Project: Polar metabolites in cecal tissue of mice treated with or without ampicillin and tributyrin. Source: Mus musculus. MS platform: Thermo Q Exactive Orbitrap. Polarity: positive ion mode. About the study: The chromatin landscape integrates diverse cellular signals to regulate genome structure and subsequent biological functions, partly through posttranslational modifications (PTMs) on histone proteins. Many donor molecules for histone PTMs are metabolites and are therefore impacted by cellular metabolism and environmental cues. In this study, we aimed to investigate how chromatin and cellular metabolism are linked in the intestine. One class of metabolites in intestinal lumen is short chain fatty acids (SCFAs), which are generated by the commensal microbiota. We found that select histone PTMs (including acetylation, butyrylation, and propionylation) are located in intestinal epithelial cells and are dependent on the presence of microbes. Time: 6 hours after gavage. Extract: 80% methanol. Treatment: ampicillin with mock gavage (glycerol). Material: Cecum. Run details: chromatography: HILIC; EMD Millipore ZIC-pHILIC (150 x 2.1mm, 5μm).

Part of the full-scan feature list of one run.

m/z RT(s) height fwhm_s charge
575.503 123 5.3e6 16 1
670.309 123 2.8e6 12 1
670.468 123 2.7e6 11 1
601.519 123 2.0e6 16 1
653.282 123 1.9e6 12 -
605.550 123 1.8e6 14 1
698.498 123 1.6e6 11 1
742.636 123 1.2e6 9 1
628.553 123 1.2e6 9 -
549.488 123 1.1e6 16 1
653.441 123 9.3e5 9 -
549.415 123 9.2e5 14 -
629.554 123 8.9e5 11 -
828.649 123 7.2e5 11 1
571.429 123 7.0e5 16 2
826.632 123 6.6e5 9 1
654.331 125 5.3e7 12 1
531.274 125 1.1e7 11 1
662.571 125 5.4e6 11 1
714.605 125 4.2e6 18 1
610.541 125 3.6e6 9 1
634.540 125 3.3e6 9 1
636.556 125 2.9e6 9 1
538.519 125 2.4e6 7 1
812.654 125 2.3e6 11 1
520.509 125 2.2e6 7 -
674.462 125 2.2e6 11 1
638.572 125 2.1e6 11 1
660.554 125 1.5e6 12 1
658.540 125 1.3e6 14 1
586.541 125 1.3e6 9 1
628.499 125 1.3e6 14 1
648.467 125 1.2e6 12 1
598.489 125 1.2e6 12 -
615.456 125 1.2e6 12 2
713.609 125 1.1e6 12 -
551.503 125 1.1e6 9 -
593.442 125 1.0e6 16 2
672.525 125 1.0e6 12 1
647.460 125 1.0e6 9 -
502.348 125 9.9e5 12 2
612.557 125 9.8e5 7 1
686.541 125 9.5e5 12 1
660.579 125 9.2e5 9 1
548.504 125 9.0e5 7 -
617.514 125 8.9e5 11 -
524.361 125 8.7e5 18 -
554.462 125 8.2e5 14 -
668.546 125 7.7e5 9 -
680.581 125 7.7e5 12 1
608.524 125 7.3e5 9 -
612.504 125 7.3e5 12 -
637.970 125 7.1e5 16 -
568.387 125 7.0e5 21 2
452.395 125 6.6e5 14 -
527.403 125 6.6e5 16 -
684.559 125 6.3e5 12 -
338.342 126 9.1e6 7 1
226.180 126 2.1e6 11 1
244.191 126 1.4e6 11 1
634.452 127 2.4e7 14 1
590.426 127 2.4e7 14 1
546.400 127 2.2e7 14 1
678.478 127 2.1e7 14 1
502.374 127 1.6e7 14 1
722.505 127 1.5e7 14 1
458.347 127 1.1e7 14 1
686.573 127 6.7e6 28 1
810.557 127 6.5e6 12 1
854.583 127 4.0e6 12 1
526.431 127 2.3e6 14 1
450.379 127 2.3e6 11 1
482.405 127 2.0e6 14 1
570.457 127 1.9e6 12 1
614.484 127 1.8e6 12 -
584.473 127 1.5e6 12 1
480.335 127 1.3e6 11 2
540.447 127 1.3e6 11 1
658.509 127 1.2e6 14 1
441.321 127 1.2e6 14 -
532.384 127 1.2e6 14 1
604.442 127 1.2e6 12 1
620.437 127 1.1e6 14 1
496.421 127 1.1e6 12 1
642.513 127 1.1e6 14 -
730.570 127 1.1e6 36 1
560.415 127 1.1e6 14 1
438.379 127 1.0e6 12 -
516.389 127 9.7e5 9 -
700.555 127 9.2e5 12 -
736.521 127 9.2e5 16 -
656.530 127 8.8e5 12 -
659.481 127 8.6e5 12 2
692.494 127 8.5e5 11 1
708.489 127 8.4e5 14 -
751.512 127 7.9e5 9 -
512.416 127 7.7e5 12 -
816.641 127 7.5e5 37 -
645.466 127 7.1e5 12 -
505.390 127 6.3e5 9 -
414.321 128 1.3e6 12 1
376.342 128 8.6e5 11 1
359.316 128 7.0e5 11 1
387.310 128 6.3e5 14 1
766.532 128 1.1e7 18 1
593.276 128 4.3e6 9 1
576.410 128 1.5e6 14 -
685.577 128 1.4e6 36 -
780.588 128 1.1e6 25 -
488.358 128 1.0e6 14 -
752.516 128 9.4e5 14 1
693.458 128 6.7e5 14 -
415.211 130 2.5e7 14 1
393.286 130 2.1e7 16 1
432.238 130 1.4e7 14 1
376.259 130 3.5e6 16 1
390.321 130 2.9e6 14 1
119.085 130 2.6e6 14 -
355.284 130 2.1e6 14 1
373.295 130 1.9e6 14 1
281.138 130 1.5e6 12 1
422.347 130 1.4e6 14 1
331.284 130 1.0e6 14 1
135.080 130 9.4e5 12 1
348.311 130 7.9e5 14 1
370.295 130 6.7e5 14 1
834.599 130 1.2e7 19 1
794.604 130 9.3e6 18 -
836.614 130 7.7e6 21 1
792.589 130 6.2e6 18 1
832.584 130 5.8e6 19 1
796.619 130 3.1e6 21 1
790.574 130 2.6e6 18 -
776.557 130 2.3e6 21 1
818.604 130 2.2e6 16 1
820.620 130 1.9e6 18 1
778.572 130 1.5e6 21 -
862.630 130 1.3e6 16 1
822.634 130 1.2e6 16 -
860.615 130 1.1e6 16 1
858.598 130 1.1e6 14 1
856.586 130 1.0e6 18 1
816.590 130 7.4e5 16 -
767.577 132 4.0e6 19 -
774.541 132 2.7e6 18 1
790.537 132 1.3e6 18 -
805.556 132 1.1e6 21 -
770.502 132 9.8e5 14 1
846.440 132 7.5e5 7 -
750.542 134 7.9e6 21 1
748.527 134 6.0e6 21 1
830.568 134 3.1e6 18 -
797.587 134 1.0e6 23 -
779.576 134 8.8e5 19 -
752.557 135 4.8e6 28 1
795.607 135 4.5e6 18 -
764.558 135 2.6e6 19 1
794.567 135 1.5e6 23 1
864.646 135 8.7e5 16 1
822.600 135 8.4e5 19 1
782.568 137 9.0e7 23 1
784.583 137 7.4e7 23 1
810.599 137 5.4e7 23 1
808.583 137 3.7e7 19 1
806.568 137 2.6e7 21 1
780.553 137 2.0e7 23 1
766.573 137 8.0e6 18 -
768.588 137 7.7e6 23 1
724.527 137 6.7e6 25 1
768.552 137 5.6e6 27 1
770.604 137 5.0e6 23 1
838.630 137 3.6e6 23 1
764.521 137 3.0e6 19 1
772.619 137 2.9e6 28 1
804.553 137 2.4e6 21 -
831.571 137 2.1e6 19 -
792.552 137 1.9e6 21 1
791.577 137 1.3e6 18 -
778.536 137 1.3e6 21 1
798.632 137 6.7e5 23 -
758.568 139 2.1e8 25 1
760.583 139 1.6e8 27 1
786.599 139 9.8e7 27 1
756.553 139 2.0e7 23 1
744.589 139 1.0e7 28 1
744.553 139 7.6e6 27 1
746.567 139 6.3e6 30 -
772.584 139 6.1e6 23 1
742.573 139 6.0e6 27 1
754.537 139 2.9e6 23 1
740.521 139 2.4e6 21 1
728.557 139 2.1e6 30 -
796.583 139 2.0e6 25 -
743.540 139 1.4e6 23 -
798.597 139 9.8e5 23 1
740.557 139 8.5e5 25 -
800.614 139 6.6e5 27 -
746.604 141 6.1e6 28 1
774.598 141 2.7e6 28 1
815.634 141 1.2e6 27 -
